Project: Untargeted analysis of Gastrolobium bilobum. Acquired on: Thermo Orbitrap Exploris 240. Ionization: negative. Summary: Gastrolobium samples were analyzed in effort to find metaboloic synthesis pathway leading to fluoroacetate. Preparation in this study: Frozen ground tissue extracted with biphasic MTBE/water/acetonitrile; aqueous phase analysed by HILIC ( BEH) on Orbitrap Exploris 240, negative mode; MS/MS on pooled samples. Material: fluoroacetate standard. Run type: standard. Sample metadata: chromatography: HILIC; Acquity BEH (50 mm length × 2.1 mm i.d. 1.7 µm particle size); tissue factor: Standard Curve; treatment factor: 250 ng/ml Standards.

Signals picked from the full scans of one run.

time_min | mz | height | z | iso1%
1.62 | 191.8552 | 4.5e4 | - | -
1.62 | 228.9866 | 4.1e4 | - | -
1.62 | 165.8945 | 4.0e4 | - | -
1.62 | 147.0186 | 3.7e4 | - | -
1.62 | 170.8708 | 2.0e5 | - | -
1.62 | 82.9719 | 1.1e5 | - | -
1.62 | 249.9420 | 5.3e4 | - | -
1.62 | 175.0011 | 5.0e4 | - | -
1.62 | 68.9958 | 1.2e5 | - | -
1.62 | 227.0605 | 7.2e4 | - | -
1.62 | 80.0016 | 5.0e4 | - | -
1.62 | 186.9341 | 4.5e4 | - | -
1.62 | 290.9044 | 4.0e4 | - | -
1.63 | 128.9594 | 2.3e5 | - | -
1.63 | 288.9086 | 2.3e5 | - | -
1.63 | 93.0206 | 1.5e5 | - | -
1.63 | 104.9538 | 1.2e5 | - | -
1.63 | 211.9310 | 8.8e4 | - | -
1.63 | 244.8769 | 3.9e4 | - | -
1.63 | 101.9415 | 3.0e4 | - | -
1.64 | 186.9182 | 2.9e4 | - | -
1.64 | 140.9861 | 2.8e4 | - | -
1.64 | 162.9399 | 9.6e4 | - | -
1.64 | 196.9944 | 5.2e4 | - | -
1.64 | 432.8571 | 5.1e4 | - | -
1.64 | 160.0378 | 4.6e4 | - | -
1.64 | 416.8100 | 4.0e4 | - | -
1.64 | 98.9068 | 3.5e4 | - | -
1.64 | 196.9470 | 1.0e5 | - | -
1.64 | 364.8696 | 9.1e4 | - | -
1.64 | 338.8670 | 8.1e4 | - | -
1.64 | 296.8822 | 7.7e4 | - | -
1.64 | 354.8409 | 5.3e4 | - | -
1.64 | 406.8544 | 4.0e4 | - | -
1.64 | 426.8384 | 3.7e4 | - | -
1.64 | 422.8285 | 3.7e4 | - | -
1.64 | 121.0394 | 2.5e4 | - | -
1.64 | 280.9085 | 1.7e5 | - | -
1.64 | 118.9307 | 1.2e5 | - | -
1.64 | 348.8958 | 1.2e5 | - | -
1.64 | 270.8798 | 8.4e4 | - | -
1.64 | 315.8932 | 6.0e4 | - | -
1.64 | 130.9577 | 5.1e4 | - | -
1.64 | 332.8487 | 4.6e4 | - | -
1.64 | 120.9280 | 4.0e4 | - | -
1.64 | 340.8644 | 3.7e4 | - | -
1.64 | 200.8899 | 3.5e4 | - | -
1.64 | 212.9211 | 3.0e4 | - | -
1.64 | 145.9269 | 2.6e4 | - | -
1.64 | 146.9276 | 2.4e4 | - | -
1.65 | 342.8774 | 8.6e4 | - | -
1.65 | 174.9542 | 7.1e4 | - | -
1.65 | 416.8831 | 5.1e4 | - | -
1.65 | 145.9497 | 4.7e4 | - | -
1.65 | 135.9209 | 4.0e4 | - | -
1.65 | 358.8512 | 3.4e4 | - | -
1.65 | 264.9344 | 2.2e5 | - | -
1.65 | 254.9056 | 9.5e4 | - | -
1.65 | 242.9998 | 4.7e4 | - | -
1.65 | 296.9815 | 5.4e4 | - | -
1.65 | 114.9899 | 3.3e4 | - | -
1.65 | 240.9452 | 2.7e4 | - | -
1.65 | 135.9710 | 2.6e4 | - | -
1.65 | 62.9854 | 2.7e4 | - | -
1.65 | 400.9092 | 3.8e4 | - | -
1.66 | 174.9557 | 7.4e4 | - | -
1.66 | 126.9050 | 6.5e4 | - | -
1.66 | 312.8644 | 4.5e4 | - | -
1.66 | 363.9728 | 3.6e4 | - | -
1.66 | 400.8359 | 3.5e4 | - | -
1.66 | 63.9926 | 3.4e4 | - | -
1.66 | 158.9754 | 3.0e4 | - | -
1.66 | 118.9267 | 2.7e4 | - | -
1.66 | 272.8833 | 2.1e5 | - | -
1.66 | 250.9816 | 2.0e5 | - | -
1.66 | 182.8967 | 7.3e4 | - | -
1.66 | 314.9305 | 6.7e4 | - | -
1.66 | 364.9283 | 3.5e4 | - | -
1.66 | 196.9023 | 7.3e4 | - | -
1.66 | 134.0347 | 3.3e4 | - | -
1.66 | 210.9008 | 4.1e4 | - | -
1.66 | 275.8795 | 3.9e4 | - | -
1.66 | 157.0118 | 3.0e4 | - | -
1.66 | 233.9236 | 2.8e4 | - | -
1.66 | 314.8612 | 2.5e4 | - | -
1.67 | 82.0285 | 2.7e4 | - | -
1.67 | 171.8311 | 2.2e5 | - | -
1.67 | 278.0005 | 1.0e5 | - | -
1.67 | 291.8572 | 6.4e4 | - | -
1.67 | 184.9160 | 3.9e4 | - | -
1.67 | 185.9473 | 3.2e4 | - | -
1.67 | 313.9310 | 1.7e5 | - | -
1.67 | 94.9250 | 1.2e5 | - | -
1.67 | 364.8894 | 7.6e4 | - | -
1.67 | 219.8456 | 4.1e4 | - | -
1.67 | 230.9000 | 3.8e4 | - | -
1.67 | 265.9507 | 2.5e4 | - | -
1.67 | 262.9896 | 2.4e4 | - | -
1.67 | 257.8193 | 1.3e5 | - | -
1.67 | 289.8903 | 5.8e4 | - | -
